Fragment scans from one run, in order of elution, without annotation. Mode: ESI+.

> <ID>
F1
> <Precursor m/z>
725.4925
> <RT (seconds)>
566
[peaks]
725.4939   999;
722.7952   54;
707.4822   57;
681.3752   69;
610.4711   92;
592.4543   124;
564.4752   64;
521.3262   63;
476.3311   54;
447.2728   75;
338.2284   82;
334.2361   119;
310.2481   59;
156.0242   53

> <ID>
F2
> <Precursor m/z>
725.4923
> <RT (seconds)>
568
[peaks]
725.4924   999;
722.5052   148;
657.3762   75;
610.4642   86;
592.4482   103;
585.4017   75;
547.4281   82;
467.2727   89;
463.2430   81;
336.2531   93;
321.2068   75;
311.1986   85;
291.2260   72;
101.0856   86

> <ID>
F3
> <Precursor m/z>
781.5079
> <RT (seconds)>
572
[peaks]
781.5043   999;
778.5687   40;
694.4129   75;
693.4165   147;
684.3998   42;
652.4113   48;
603.5353   45;
602.5345   158;
583.3464   53;
542.3007   53;
541.2974   73;
469.2755   48;
371.1734   51;
201.0380   54

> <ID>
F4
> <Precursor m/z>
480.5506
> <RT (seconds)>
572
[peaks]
480.5462   999;
446.2828   42;
411.3452   53;
390.4067   41;
379.1091   42;
357.3313   52;
357.1620   51;
354.0208   43;
307.0932   46;
265.9554   42;
226.1137   45;
191.0157   47;
173.0753   45;
95.0842   44

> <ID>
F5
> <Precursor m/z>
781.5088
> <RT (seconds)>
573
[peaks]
781.5048   999;
778.5618   108;
763.4947   72;
694.4208   133;
693.4187   224;
603.5381   119;
602.5331   176;
541.2963   86;
470.2786   71;
469.2782   123;
385.1829   75;
373.1120   85;
349.2362   72;
282.2757   80

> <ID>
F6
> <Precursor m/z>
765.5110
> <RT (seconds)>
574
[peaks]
765.5156   999;
763.4987   212;
748.5159   85;
603.4553   185;
477.2737   81;
470.2842   95;
469.2764   258;
447.3020   95;
441.3072   104;
319.2231   92;
313.2717   109;
235.0717   87;
234.1450   88;
226.9560   135

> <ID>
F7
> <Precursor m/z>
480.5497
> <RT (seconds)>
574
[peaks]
480.5468   999;
475.4884   48;
465.5291   48;
465.4002   50;
464.5333   69;
383.3340   45;
305.7631   47;
290.0521   56;
285.3228   49;
271.3188   57;
269.0517   45;
228.2665   47;
222.1158   43;
159.1075   54

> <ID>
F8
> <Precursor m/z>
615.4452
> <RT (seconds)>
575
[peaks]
615.4438   999;
613.3445   19;
611.4182   14;
606.9383   14;
525.3279   14;
477.1651   15;
381.3066   14;
364.2274   13;
344.2120   14;
339.1279   14;
331.1743   37;
329.8716   14;
273.2696   14;
210.0691   13

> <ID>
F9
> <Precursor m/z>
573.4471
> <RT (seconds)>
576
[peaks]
573.4463   327;
571.4177   999;
571.3136   59;
570.3268   92;
565.4000   52;
525.9110   44;
515.9177   42;
505.5012   48;
439.2458   45;
358.2765   49;
305.1886   56;
267.1774   48;
229.0743   48;
211.2444   44

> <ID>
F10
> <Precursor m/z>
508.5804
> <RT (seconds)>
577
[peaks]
508.5792   999;
505.4072   54;
503.8246   48;
474.5160   54;
470.3588   48;
467.7811   58;
437.2436   59;
414.3217   59;
226.9514   67;
213.1811   47;
181.0998   52;
168.9554   45;
150.0541   54;
149.1364   53

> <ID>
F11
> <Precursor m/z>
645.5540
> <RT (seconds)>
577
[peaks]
645.5497   999;
643.4935   53;
643.4347   87;
642.9559   44;
628.4234   47;
615.8690   53;
475.3444   52;
417.2640   52;
396.3755   45;
362.9303   48;
306.9016   46;
252.1569   51;
137.1335   42;
128.9529   48

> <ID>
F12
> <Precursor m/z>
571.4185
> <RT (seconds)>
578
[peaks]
571.4177   999;
569.4711   19;
569.3149   126;
565.8843   26;
565.5738   16;
551.4868   15;
507.8581   15;
499.7858   19;
451.3431   15;
398.2642   15;
305.7559   15;
303.2935   15;
287.1452   21;
243.1560   18

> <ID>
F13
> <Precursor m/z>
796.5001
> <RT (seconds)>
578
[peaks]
796.4973   999;
775.1594   81;
730.5437   87;
715.3409   75;
608.4011   75;
607.3788   312;
495.2533   80;
430.9301   83;
389.2481   83;
320.8631   114;
309.6975   75;
218.1352   127;
156.0668   78;
129.0705   80

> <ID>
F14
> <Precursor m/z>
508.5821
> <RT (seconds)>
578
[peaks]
508.5810   999;
505.4211   78;
505.3391   54;
471.3698   47;
469.3755   48;
467.3512   76;
451.7914   47;
420.2048   55;
409.2294   52;
334.8020   55;
259.0874   49;
228.0996   51;
156.0718   47;
128.0393   51

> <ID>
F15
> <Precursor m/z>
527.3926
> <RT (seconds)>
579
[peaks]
527.3917   999;
525.3966   33;
525.3436   42;
525.2866   198;
524.6034   73;
521.3599   27;
513.5109   25;
243.1290   21;
238.1817   26;
190.9003   26;
190.0954   23;
188.1020   31;
173.1015   23;
142.9411   27

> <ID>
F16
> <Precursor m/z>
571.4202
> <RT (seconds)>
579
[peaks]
571.4173   999;
569.3109   354;
568.8837   68;
568.3834   67;
567.7762   68;
564.3999   71;
537.8169   64;
513.3801   74;
348.1587   62;
276.9365   67;
233.1254   64;
227.9490   73;
142.9411   71;
123.0465   74

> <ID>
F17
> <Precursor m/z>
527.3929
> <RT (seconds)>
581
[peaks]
527.3920   999;
525.3718   20;
525.2888   125;
524.6040   68;
518.5800   20;
395.2286   17;
394.2629   18;
368.0660   17;
367.1730   16;
297.3132   16;
247.0227   21;
217.1253   17;
210.1133   17;
177.1181   19

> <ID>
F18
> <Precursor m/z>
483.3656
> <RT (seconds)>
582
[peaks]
483.3651   999;
481.5532   392;
481.2634   235;
480.5495   473;
480.4231   21;
480.1701   24;
467.3912   23;
447.4288   36;
404.9216   22;
389.3824   25;
345.0917   22;
256.3038   22;
255.2993   21;
166.0965   25

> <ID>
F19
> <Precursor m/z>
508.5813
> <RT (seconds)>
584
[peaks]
508.5802   999;
505.4238   58;
505.3159   54;
499.3554   80;
497.1253   61;
466.7759   62;
426.3642   69;
356.9115   61;
322.2675   55;
277.0435   58;
270.3170   56;
268.3018   55;
254.2828   56;
209.2049   80

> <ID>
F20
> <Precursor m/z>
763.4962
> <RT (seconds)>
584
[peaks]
763.4994   999;
761.8502   94;
707.4597   102;
595.6413   85;
536.2807   99;
492.8877   93;
469.2817   142;
447.2900   101;
388.9349   82;
317.7070   80;
293.8510   105;
280.1795   91;
247.2078   80;
178.0114   93

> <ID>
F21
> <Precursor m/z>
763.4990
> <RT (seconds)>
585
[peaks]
763.4965   999;
761.4912   73;
760.8293   109;
759.5125   56;
740.8180   41;
644.0981   43;
536.3015   41;
535.2882   43;
511.2807   59;
469.2788   126;
317.2069   47;
299.1938   41;
260.1623   43;
211.2036   50

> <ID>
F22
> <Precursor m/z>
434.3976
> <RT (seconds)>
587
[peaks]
434.3948   999;
416.2818   65;
415.3038   95;
412.7282   76;
395.2124   87;
393.2958   64;
298.1103   70;
253.7181   81;
252.8787   70;
228.9574   81;
221.1382   69;
216.9233   64;
180.0065   73;
115.0779   72

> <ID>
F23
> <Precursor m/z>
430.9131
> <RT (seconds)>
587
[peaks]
429.3210   739;
429.2551   260;
429.1702   313;
428.2276   280;
362.9185   406;
345.7278   293;
333.1585   306;
311.2911   460;
246.0918   306;
245.1031   300;
228.9604   386;
226.9513   999;
224.9338   346;
221.9825   340

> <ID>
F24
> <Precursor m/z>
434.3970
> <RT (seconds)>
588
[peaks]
434.3978   999;
432.2491   35;
427.3144   28;
419.3628   21;
375.2688   25;
365.1062   24;
361.1013   23;
280.9965   21;
252.8707   22;
226.9539   59;
221.1415   23;
165.0672   26;
162.9111   24;
154.0426   23

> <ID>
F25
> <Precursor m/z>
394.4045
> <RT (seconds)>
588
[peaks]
394.4046   999;
379.2854   397;
377.3801   454;
335.3094   409;
323.9636   431;
229.0692   431;
210.0177   522;
200.9656   477;
173.0840   420;
170.1560   511;
163.1525   579;
158.9673   477;
111.0846   477

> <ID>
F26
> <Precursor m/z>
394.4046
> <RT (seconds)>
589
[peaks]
394.4094   853;
385.2431   629;
377.3792   898;
365.7190   572;
354.3262   539;
313.1830   696;
297.1942   539;
287.1318   550;
267.1885   562;
257.8534   584;
226.9585   786;
196.1255   651;
184.1703   999;
90.9731   572

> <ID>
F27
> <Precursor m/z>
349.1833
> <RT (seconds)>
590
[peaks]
349.1839   999;
347.3069   102;
347.2533   119;
347.1703   66;
347.1346   168;
293.3059   82;
218.1743   115;
217.1085   108;
129.9884   99;
123.1156   95

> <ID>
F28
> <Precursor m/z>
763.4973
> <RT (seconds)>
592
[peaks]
763.4943   999;
761.1713   145;
760.8428   131;
741.1685   89;
603.4662   115;
536.2940   91;
469.2734   243;
412.2787   79;
317.2084   95;
285.2425   92;
259.0810   82;
252.1729   81;
227.0967   79;
199.1296   85

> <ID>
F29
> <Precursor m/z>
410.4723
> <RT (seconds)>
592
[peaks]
410.4713   999;
333.1797   68;
315.1501   85;
296.2981   85;
294.3110   71;
285.1141   80;
281.2592   109;
272.9733   68;
265.0964   78;
246.0726   94;
216.0532   68;
186.2327   70;
131.0042   92;
101.0015   66

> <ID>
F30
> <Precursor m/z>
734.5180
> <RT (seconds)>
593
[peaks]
734.5172   999;
716.4592   91;
712.5065   94;
548.8632   81;
503.3203   89;
480.3041   96;
450.6626   81;
373.1885   86;
362.9247   96;
313.2688   86;
237.1633   83;
226.9503   91;
187.1137   91;
129.9834   88

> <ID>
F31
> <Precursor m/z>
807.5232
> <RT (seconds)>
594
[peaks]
807.5213   999;
805.5436   133;
804.5473   123;
803.5342   154;
789.5065   86;
672.4084   63;
641.4124   61;
640.4138   76;
551.2862   61;
497.3069   142;
377.2645   74;
315.1046   60;
301.0920   119;
232.1212   57

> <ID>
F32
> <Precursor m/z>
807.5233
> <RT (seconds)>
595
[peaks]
807.5236   999;
804.5443   80;
803.5285   77;
790.5013   53;
789.5110   58;
681.4445   55;
680.4510   144;
569.3248   185;
499.3144   65;
498.3179   128;
497.3066   168;
371.1682   70;
301.0874   138;
226.9496   108

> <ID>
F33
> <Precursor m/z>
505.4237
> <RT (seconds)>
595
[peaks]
505.4232   999;
503.3710   56;
502.8526   35;
498.0041   32;
496.3134   38;
473.7112   33;
463.3493   35;
361.2408   34;
232.1244   35;
219.2010   32;
186.2195   32;
184.8941   36;
183.0958   42;
111.0467   39

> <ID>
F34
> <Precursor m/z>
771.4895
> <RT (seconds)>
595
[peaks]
771.4872   999;
769.4871   166;
727.4821   124;
711.8121   122;
634.8748   122;
504.8495   139;
498.8970   162;
463.3250   118;
433.7767   114;
430.9180   122;
314.2757   151;
248.1881   116;
226.9487   206;
203.1551   124

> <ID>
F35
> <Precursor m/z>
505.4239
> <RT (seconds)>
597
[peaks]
505.4232   999;
503.8344   14;
503.3555   19;
503.2784   21;
496.3217   13;
438.3479   13;
438.2375   19;
435.2075   15;
300.9794   14;
219.1802   15;
195.1423   16;
184.8908   14;
155.1459   17;
142.9414   18

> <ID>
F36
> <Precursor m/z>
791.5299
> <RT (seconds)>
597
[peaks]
791.5269   999;
789.5033   129;
723.4930   109;
498.8983   83;
498.3082   78;
497.3055   317;
480.2612   89;
469.2725   102;
313.2781   199;
273.2038   83;
239.2400   88;
229.1440   80;
226.9561   120;
192.1236   80

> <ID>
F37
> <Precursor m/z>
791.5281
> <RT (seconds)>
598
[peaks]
791.5295   999;
788.5381   51;
787.4903   40;
535.2902   64;
499.3078   34;
498.3059   51;
497.3071   161;
330.7262   41;
317.2146   40;
314.2828   40;
313.2759   74;
278.1846   36;
226.9485   73;
179.1188   37

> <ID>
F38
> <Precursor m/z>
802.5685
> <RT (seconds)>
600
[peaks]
800.7408   218;
798.7159   141;
764.8052   125;
761.6735   393;
681.5761   376;
578.3043   125;
497.4341   180;
414.3704   241;
413.3648   999;
371.2971   131;
333.3270   144;
324.2285   127;
313.3474   196;
131.1412   131

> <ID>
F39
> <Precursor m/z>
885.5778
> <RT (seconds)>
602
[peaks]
815.0173   36;
513.4413   43;
497.4241   38;
496.4224   293;
495.6686   41;
495.4186   999;
494.6849   56;
491.2976   34;
483.4976   34;
414.3721   54;
413.3652   287;
313.3425   34;
227.0081   98;
214.1964   34

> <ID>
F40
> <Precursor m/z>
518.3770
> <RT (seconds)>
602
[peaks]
476.4351   137;
475.4394   237;
474.4365   414;
473.4314   999;
452.4896   166;
451.4814   307;
418.3596   109;
417.3545   167;
362.2847   135;
361.2784   431;
306.3666   120;
305.2020   406;
250.1284   179;
249.1272   111

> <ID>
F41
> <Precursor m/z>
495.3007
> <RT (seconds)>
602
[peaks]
495.3001   999;
493.2260   12;
476.3210   13;
475.3191   13;
473.2573   13;
463.2743   17;
436.7296   12;
425.3660   20;
362.9254   20;
360.3214   12;
226.9523   24;
158.9648   16;
158.0870   13;
156.0599   11

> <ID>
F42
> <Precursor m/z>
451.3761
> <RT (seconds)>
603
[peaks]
451.3748   999;
448.7776   77;
448.2514   62;
436.3761   62;
415.0409   66;
414.2871   68;
384.7079   60;
278.2210   62;
260.1884   108;
245.1129   69;
238.2166   77;
139.8181   72;
131.0867   57;
125.1288   69

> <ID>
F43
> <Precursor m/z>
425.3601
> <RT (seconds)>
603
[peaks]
425.3583   999;
423.2365   66;
408.4622   73;
346.1320   91;
342.2034   65;
305.2699   87;
267.9208   82;
267.1754   74;
259.0756   82;
215.2070   68;
215.1451   68;
149.0228   76;
127.0328   79;
109.0987   144

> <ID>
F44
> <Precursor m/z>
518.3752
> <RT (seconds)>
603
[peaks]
488.2817   320;
485.7889   241;
474.3254   354;
473.3144   455;
473.1014   298;
451.7719   247;
451.3725   999;
431.3311   354;
361.1964   410;
322.8649   241;
305.1262   270;
270.3101   247;
232.1248   247;
126.1327   258

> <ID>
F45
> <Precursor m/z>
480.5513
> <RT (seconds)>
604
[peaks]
478.3425   764;
477.4799   705;
477.4244   999;
437.4254   661;
431.5049   690;
413.3713   954;
411.3330   705;
386.2385   808;
335.8750   749;
335.2333   661;
277.9758   852;
228.2484   735;
149.1680   661;
97.0507   720

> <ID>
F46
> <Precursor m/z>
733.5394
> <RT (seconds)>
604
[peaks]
731.5432   552;
731.3459   580;
712.6369   999;
712.3115   618;
663.4774   514;
652.0221   647;
598.6577   580;
513.4788   618;
505.1102   485;
389.4254   476;
375.4053   514;
317.7766   542;
227.0076   809;
194.1704   580

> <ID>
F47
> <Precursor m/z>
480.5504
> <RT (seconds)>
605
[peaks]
478.6603   999;
477.8999   569;
477.5518   902;
447.9811   680;
445.7087   708;
444.8560   694;
440.4144   583;
407.3835   527;
396.3296   638;
347.0504   555;
345.0914   735;
250.7762   527;
155.1414   555;
149.0846   624

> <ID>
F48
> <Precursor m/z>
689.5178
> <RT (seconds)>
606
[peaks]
687.7205   642;
687.0593   530;
686.8024   581;
648.7462   917;
609.7681   683;
579.7446   571;
577.6663   693;
519.0843   571;
492.5546   520;
389.7820   550;
313.3683   550;
227.0539   999;
192.2162   611;
138.1623   561

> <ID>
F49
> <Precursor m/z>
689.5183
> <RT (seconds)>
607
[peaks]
686.8734   803;
669.2872   901;
663.6063   803;
625.9084   819;
608.7380   885;
579.6140   803;
561.5045   868;
554.6159   786;
521.7875   819;
511.8956   934;
482.4336   999;
252.2274   852;
227.0083   786;
165.1449   803

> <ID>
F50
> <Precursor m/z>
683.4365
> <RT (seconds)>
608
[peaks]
681.7006   714;
681.5835   999;
680.5886   669;
599.0678   562;
518.4784   428;
507.4605   508;
498.4656   455;
491.4335   464;
482.9585   535;
331.3046   455;
266.0266   455;
175.1214   428;
162.1606   455;
142.9805   526

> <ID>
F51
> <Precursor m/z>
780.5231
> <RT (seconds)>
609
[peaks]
778.7267   536;
777.6887   429;
767.6838   384;
765.7043   305;
694.2961   344;
654.5338   999;
653.5404   965;
554.9677   310;
506.2953   350;
469.3897   909;
441.4037   378;
307.2691   299;
244.2184   367;
227.0076   378

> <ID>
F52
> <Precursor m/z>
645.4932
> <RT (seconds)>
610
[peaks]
643.7085   701;
642.7488   999;
626.2188   880;
570.7156   775;
562.7964   790;
459.5104   730;
430.9878   805;
375.2828   775;
257.3025   656;
252.1491   730;
184.9853   686;
176.2005   671;
174.2084   775;
117.1477   656

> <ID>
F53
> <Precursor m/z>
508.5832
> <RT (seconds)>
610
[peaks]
508.5808   999;
506.7174   463;
506.6691   484;
506.5919   799;
506.5203   557;
505.8663   484;
505.5832   578;
467.2753   442;
440.0485   526;
439.3472   421;
438.5256   642;
437.4882   568;
291.3561   410;
177.0206   494

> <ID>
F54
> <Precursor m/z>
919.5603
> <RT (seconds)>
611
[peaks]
918.0471   390;
622.5730   999;
591.5329   416;
578.5645   539;
563.5297   600;
549.5128   561;
536.4986   933;
520.5306   377;
518.4818   486;
506.5217   579;
491.4840   447;
477.4869   631;
476.4781   583;
227.0605   530

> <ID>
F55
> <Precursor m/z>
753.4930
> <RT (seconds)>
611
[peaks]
751.2210   565;
751.1406   494;
749.8516   787;
732.1758   525;
709.8416   999;
615.7411   686;
605.6758   545;
599.6647   525;
573.6722   505;
504.5682   485;
435.4997   514;
253.3040   605;
237.2836   726;
227.0680   666

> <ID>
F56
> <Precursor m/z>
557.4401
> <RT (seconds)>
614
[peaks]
555.6561   999;
555.5754   602;
555.4682   362;
554.6431   287;
552.5256   294;
541.7692   328;
519.4930   294;
456.6523   294;
425.0974   335;
416.4785   301;
403.4436   322;
305.3123   315;
243.2426   294;
150.1244   287

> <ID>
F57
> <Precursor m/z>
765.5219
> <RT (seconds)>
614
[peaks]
763.8774   464;
762.8735   679;
762.1876   440;
752.1140   479;
605.7725   503;
589.7571   552;
588.7514   927;
587.7542   919;
567.1578   544;
543.3875   455;
509.5184   591;
470.5035   559;
227.0614   999;
175.2146   527

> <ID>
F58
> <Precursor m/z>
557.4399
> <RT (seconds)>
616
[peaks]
555.7851   762;
555.6531   999;
555.5526   745;
555.0942   711;
554.7972   677;
554.1410   948;
490.8421   677;
457.4948   728;
415.3863   830;
337.2961   660;
299.3655   660;
287.2459   779;
260.9207   779;
198.1849   965

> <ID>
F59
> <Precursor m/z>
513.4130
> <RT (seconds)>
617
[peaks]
511.8140   666;
511.7044   266;
511.6069   478;
511.0753   266;
510.8152   999;
509.8283   406;
494.7132   460;
459.4811   266;
375.1252   309;
309.0489   254;
263.1183   266;
216.1987   285;
194.0949   273;
143.0104   624

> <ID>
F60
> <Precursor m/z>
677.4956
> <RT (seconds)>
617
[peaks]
674.8417   677;
634.7350   537;
613.6357   688;
548.6110   655;
542.1258   580;
512.7466   903;
497.0627   569;
495.7413   999;
395.4306   935;
387.2552   559;
326.0359   655;
227.0605   827;
157.1938   516;
115.1377   580

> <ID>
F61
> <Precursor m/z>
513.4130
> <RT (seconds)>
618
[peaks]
511.6820   941;
511.5513   359;
511.4836   655;
510.7702   323;
510.6964   999;
496.5296   264;
468.9611   275;
333.2019   317;
308.9711   412;
306.9739   317;
227.0075   301;
177.1510   307;
158.1028   264;
133.0187   259

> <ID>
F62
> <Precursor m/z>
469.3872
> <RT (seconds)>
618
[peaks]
467.3390   975;
463.4100   534;
462.8617   604;
443.3557   511;
429.3523   500;
428.3941   534;
427.3763   836;
336.9914   511;
299.1827   523;
266.0236   999;
227.0047   592;
173.1172   581;
172.1603   662;
111.0732   662

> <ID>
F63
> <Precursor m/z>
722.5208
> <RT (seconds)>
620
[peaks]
721.0040   666;
720.7025   448;
719.9900   999;
719.7222   595;
718.6876   390;
716.6381   390;
690.6353   448;
685.6071   480;
609.6082   384;
593.6047   358;
556.6683   365;
358.3335   358;
274.3204   378;
260.3002   621

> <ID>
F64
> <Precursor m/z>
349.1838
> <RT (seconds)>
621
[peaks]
347.4047   999;
347.3383   867;
347.2878   408;
344.3821   618;
293.3112   631;
252.9926   513;
164.1528   671

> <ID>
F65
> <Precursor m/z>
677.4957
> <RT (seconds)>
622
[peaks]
674.8855   837;
674.7077   999;
674.0823   823;
658.7866   940;
657.4762   808;
538.4995   808;
496.5501   896;
407.1619   793;
375.3910   808;
330.1072   764;
321.0200   837;
284.3226   793;
244.2792   764;
155.1390   837

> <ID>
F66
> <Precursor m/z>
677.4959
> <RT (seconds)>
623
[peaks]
675.6044   712;
659.6989   534;
623.5503   514;
552.1323   633;
513.6249   594;
491.4192   732;
482.4109   524;
431.0202   999;
337.2814   564;
247.2660   683;
193.2224   564;
179.1588   534;
173.1490   554;
135.1422   633

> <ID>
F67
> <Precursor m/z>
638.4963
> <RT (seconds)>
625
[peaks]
638.4958   999;
636.4164   204;
635.4831   239;
568.4860   123;
567.4728   158;
560.7492   116;
460.3193   129;
430.9197   191;
419.2646   120;
384.6653   125;
365.2016   127;
362.9271   149;
228.9610   114;
226.9510   259

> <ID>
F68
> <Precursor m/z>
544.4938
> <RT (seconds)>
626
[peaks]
528.5977   171;
527.5994   559;
526.5903   999;
510.5849   397;
509.5816   428;
508.5723   742;
421.4407   177;
316.3151   183;
282.3365   490;
268.3283   164;
265.3281   348;
264.3233   804;
244.2767   164;
83.0144   177

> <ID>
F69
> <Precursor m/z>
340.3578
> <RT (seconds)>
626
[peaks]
338.4003   583;
338.3381   616;
338.2135   550;
321.1672   750;
311.2745   700;
264.7246   849;
264.2261   750;
258.8793   733;
186.9054   633;
135.0355   999;
102.1101   700

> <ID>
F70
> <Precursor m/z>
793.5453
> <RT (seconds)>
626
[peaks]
791.6976   373;
728.6218   449;
538.4166   405;
537.4183   733;
498.4275   683;
497.4131   999;
470.3892   379;
431.0133   462;
313.3353   803;
287.2384   360;
259.2189   411;
236.2058   386;
173.1146   354;
99.1015   398

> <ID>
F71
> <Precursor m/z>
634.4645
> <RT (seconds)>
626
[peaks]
632.5392   208;
631.5222   221;
614.8735   135;
614.5527   146;
569.4331   144;
567.5923   383;
566.5942   999;
498.9932   162;
431.0041   319;
363.0042   160;
287.2417   133;
272.3143   133;
226.9988   509;
158.9978   190

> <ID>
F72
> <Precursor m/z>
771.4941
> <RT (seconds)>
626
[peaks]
769.6512   215;
768.6749   254;
754.5525   205;
754.1917   212;
751.3192   279;
714.6400   208;
697.3199   258;
499.0069   219;
453.3900   208;
363.0017   215;
313.3348   219;
233.2386   201;
226.9987   999;
159.0011   293

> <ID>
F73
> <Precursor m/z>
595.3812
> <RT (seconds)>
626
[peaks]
593.5620   623;
529.4150   709;
526.3960   999;
523.3960   580;
494.6889   602;
417.1124   602;
362.9863   903;
337.3320   569;
313.3569   666;
253.9345   623;
227.0044   526;
170.1212   537;
164.9586   580;
107.0705   548

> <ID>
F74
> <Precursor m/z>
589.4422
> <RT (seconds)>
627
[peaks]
587.6340   628;
587.4759   442;
566.7859   451;
525.4009   539;
508.9425   531;
386.2720   433;
313.3337   478;
272.3138   433;
272.2580   442;
227.0078   504;
177.1523   478;
173.1162   672;
164.9530   999;
142.9737   460

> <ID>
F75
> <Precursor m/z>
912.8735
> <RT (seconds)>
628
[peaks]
911.2880   49;
910.8085   67;
852.4416   49;
838.7415   51;
497.6825   47;
496.6708   105;
495.6700   595;
494.7751   53;
494.6698   999;
441.1021   61;
342.9847   49;
308.3485   54;
226.9994   66;
201.1657   49

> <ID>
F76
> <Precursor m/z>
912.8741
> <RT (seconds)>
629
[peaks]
910.6341   48;
868.9099   50;
868.1767   49;
603.4277   52;
496.5726   160;
495.5705   535;
494.5649   999;
494.4922   48;
494.4302   44;
493.5482   54;
441.2863   48;
362.9240   69;
335.7461   55;
226.9520   67

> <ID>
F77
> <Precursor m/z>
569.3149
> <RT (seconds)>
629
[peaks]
569.3145   999;
567.4391   100;
567.3073   140;
566.4790   140;
553.5551   102;
445.3174   132;
430.2642   90;
368.2265   110;
362.9203   248;
265.2523   90;
256.1615   104;
226.9507   478;
176.1283   100;
158.9642   428

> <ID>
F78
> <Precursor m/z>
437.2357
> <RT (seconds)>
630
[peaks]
437.2368   999;
435.3783   220;
435.2814   89;
435.1664   82;
434.3655   70;
434.2867   79;
339.7222   96;
320.8673   179;
315.1515   96;
252.8814   90;
235.1177   67;
184.8911   153;
175.0926   72;
109.1006   80

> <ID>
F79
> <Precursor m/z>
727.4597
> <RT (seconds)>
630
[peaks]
727.4601   999;
725.1542   91;
723.5176   115;
713.4592   99;
685.4442   106;
432.9605   101;
354.7189   92;
338.2455   96;
310.8497   92;
267.1619   92;
235.1605   91;
226.9494   125;
180.0305   96;
164.9215   167

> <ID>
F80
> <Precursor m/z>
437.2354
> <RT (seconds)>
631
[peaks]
437.2349   999;
435.2728   91;
435.2304   171;
434.2984   68;
434.2693   102;
434.2237   102;
372.6813   66;
360.3178   78;
314.1829   80;
285.0873   71;
194.1176   109;
184.8891   137;
158.9618   91;
156.0743   75

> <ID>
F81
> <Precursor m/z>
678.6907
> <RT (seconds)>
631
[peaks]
678.6971   969;
675.5280   663;
645.6586   622;
642.1587   551;
512.5019   999;
495.5014   581;
461.7976   652;
375.7392   601;
288.1872   724;
280.1689   612;
257.1019   744;
238.9013   540;
226.9467   652;
211.0769   540

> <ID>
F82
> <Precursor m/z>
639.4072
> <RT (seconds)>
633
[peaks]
639.4071   999;
637.5093   126;
637.4006   155;
635.4763   122;
620.4202   126;
605.9084   115;
553.3065   126;
526.3412   133;
505.2466   113;
417.7580   131;
226.9486   332;
201.1230   115;
158.9728   122;
147.1091   122

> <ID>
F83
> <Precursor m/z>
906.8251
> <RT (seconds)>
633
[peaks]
904.5674   105;
903.6182   227;
903.5684   191;
882.5554   114;
770.8295   111;
732.8264   106;
566.8771   88;
533.2900   88;
494.5631   999;
483.4325   88;
430.9184   92;
363.9220   86;
362.9278   119;
226.9534   102

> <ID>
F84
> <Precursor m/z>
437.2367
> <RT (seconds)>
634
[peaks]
435.2875   999;
435.2608   416;
434.3033   472;
434.2656   680;
429.9545   486;
400.3035   513;
374.3026   652;
351.1560   583;
320.8906   833;
284.3278   847;
268.3122   555;
184.9067   513

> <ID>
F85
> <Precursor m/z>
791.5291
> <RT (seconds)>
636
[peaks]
788.1789   198;
787.7208   147;
770.2372   162;
765.9091   147;
765.2430   217;
727.5225   224;
535.3210   159;
524.8741   152;
498.3425   162;
497.3436   999;
441.3348   509;
318.2292   162;
226.9723   386;
103.0902   169

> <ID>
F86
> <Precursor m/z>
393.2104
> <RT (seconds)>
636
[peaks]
391.2428   897;
390.2210   754;
302.1428   815;
236.2628   856;
226.9634   917;
223.1483   775;
197.0635   999;
191.0417   795;
167.0491   734;
158.9740   734;
122.1063   856

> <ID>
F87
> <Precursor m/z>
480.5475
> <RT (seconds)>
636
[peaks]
464.5471   91;
448.2962   89;
443.3373   85;
442.3332   399;
441.3314   999;
356.2164   93;
310.9099   93;
256.2840   106;
228.2502   108;
226.2631   98;
211.2232   98;
206.0571   106;
141.1139   91;
112.0556   116

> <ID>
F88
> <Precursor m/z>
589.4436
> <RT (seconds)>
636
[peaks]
587.4867   453;
573.4466   346;
553.3629   386;
525.3219   346;
522.3475   333;
511.3184   433;
488.8498   346;
316.2720   426;
270.2749   340;
265.1654   400;
173.1150   340;
173.0896   999;
171.0758   353;
142.9459   533

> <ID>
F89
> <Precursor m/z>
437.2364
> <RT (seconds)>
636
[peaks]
435.2661   999;
424.9381   400;
406.2264   472;
389.8869   390;
367.2278   536;
293.2318   354;
287.1695   345;
284.3132   345;
229.0891   400;
212.2484   363;
197.1250   345;
186.8994   481;
184.9029   690;
94.0812   418

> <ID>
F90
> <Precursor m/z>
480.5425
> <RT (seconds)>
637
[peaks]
480.5484   999;
478.2445   61;
477.3222   58;
443.2949   59;
443.2625   70;
442.3006   138;
441.4500   58;
441.2977   672;
417.8875   74;
268.2985   59;
256.2674   94;
228.2285   90;
203.0332   61;
197.9775   57

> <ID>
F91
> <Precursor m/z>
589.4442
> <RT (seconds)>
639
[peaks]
589.4404   999;
587.3806   121;
586.4758   194;
586.3859   212;
585.7065   114;
556.3460   129;
525.2885   147;
487.3416   123;
446.3858   102;
252.8695   114;
209.0439   120;
208.1729   104;
174.0882   102;
173.0798   264

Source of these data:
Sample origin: Cyanobacteria
Acquired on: maXis
Preparation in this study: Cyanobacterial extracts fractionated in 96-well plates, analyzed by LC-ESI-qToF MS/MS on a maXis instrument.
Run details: method: LC-ESI-qToF MS/MS, maXis
Dataset: Cyanobacteria
Accession: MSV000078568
